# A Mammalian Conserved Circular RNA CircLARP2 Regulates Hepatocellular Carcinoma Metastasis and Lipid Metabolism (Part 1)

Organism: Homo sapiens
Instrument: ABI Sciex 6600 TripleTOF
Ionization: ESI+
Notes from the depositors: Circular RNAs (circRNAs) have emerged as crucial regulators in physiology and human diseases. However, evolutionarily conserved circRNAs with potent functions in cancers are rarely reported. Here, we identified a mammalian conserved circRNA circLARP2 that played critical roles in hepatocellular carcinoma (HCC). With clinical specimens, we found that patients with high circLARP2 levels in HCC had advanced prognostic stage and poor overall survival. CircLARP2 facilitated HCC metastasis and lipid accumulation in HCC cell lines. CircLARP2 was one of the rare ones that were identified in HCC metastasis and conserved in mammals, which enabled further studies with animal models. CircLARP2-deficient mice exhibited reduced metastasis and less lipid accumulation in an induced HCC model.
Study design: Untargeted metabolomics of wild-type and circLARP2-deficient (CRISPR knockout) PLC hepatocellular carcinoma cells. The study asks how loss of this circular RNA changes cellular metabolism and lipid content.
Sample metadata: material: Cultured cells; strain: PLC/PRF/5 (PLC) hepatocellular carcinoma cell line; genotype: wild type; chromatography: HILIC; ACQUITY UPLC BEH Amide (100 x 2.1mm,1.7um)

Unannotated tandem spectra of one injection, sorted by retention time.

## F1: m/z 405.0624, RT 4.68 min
strong (>30%): 222.0155
medium (5-30%): 167.9960 184.0610 206.0285 206.0446 206.0608 226.1510 244.0746

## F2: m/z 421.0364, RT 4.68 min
strong (>30%): 222.0175 237.9859
medium (5-30%): 200.0219 200.0398 238.0162 260.0375 343.0620

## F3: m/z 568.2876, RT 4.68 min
strong (>30%): 568.2817
medium (5-30%): 169.1052 240.1346 264.1277 271.1114 281.1471 288.1409 385.0757 434.1615 451.1936 469.2197

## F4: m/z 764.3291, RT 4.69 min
strong (>30%): 764.3267
medium (5-30%): 568.3051
weak (<5%): 237.9772 568.2817 761.9161

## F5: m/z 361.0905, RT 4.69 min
strong (>30%): 124.0093 200.0199
medium (5-30%): 96.0083 139.9984 156.0356 167.9924 182.0135 214.0398 265.0443 265.0535 279.0728 297.0341 311.0462 311.0611 325.0695 325.0847 343.0854
weak (<5%): 69.0638 112.0889 116.0479 121.9864 138.0202 211.0406 249.0392 267.0751 279.0446

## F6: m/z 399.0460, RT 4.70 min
strong (>30%): 97.0285 97.0369 136.0594 250.0914
medium (5-30%): 40.9617 74.0230 102.0486 114.8928 237.9772 298.1007 358.0075

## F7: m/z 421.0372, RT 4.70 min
strong (>30%): 200.0258 222.0134 237.9815
medium (5-30%): 169.1272 200.0378 211.1550 217.1264 223.2189 301.0631 329.0619 343.0880 348.0460 361.0743

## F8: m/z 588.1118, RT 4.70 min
strong (>30%): 206.0406 222.0113
medium (5-30%): 137.0676 237.9772 389.0789 389.0955 403.8150 404.9114 405.0273 405.0471 405.0895 528.0157

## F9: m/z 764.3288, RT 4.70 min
strong (>30%): 764.3345
weak (<5%): 237.9945

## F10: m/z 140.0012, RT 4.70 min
strong (>30%): 54.9852 98.9705
medium (5-30%): 81.0457

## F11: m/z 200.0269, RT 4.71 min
strong (>30%): 67.9797 70.0612 96.0125 98.9775 124.0014
medium (5-30%): 72.0822 96.9967 112.0726 129.1009 139.9967

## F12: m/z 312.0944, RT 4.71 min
strong (>30%): 85.0420 88.0315 92.0137 112.0488 112.8848 130.0462 131.0416 134.0231 136.0331 177.0261
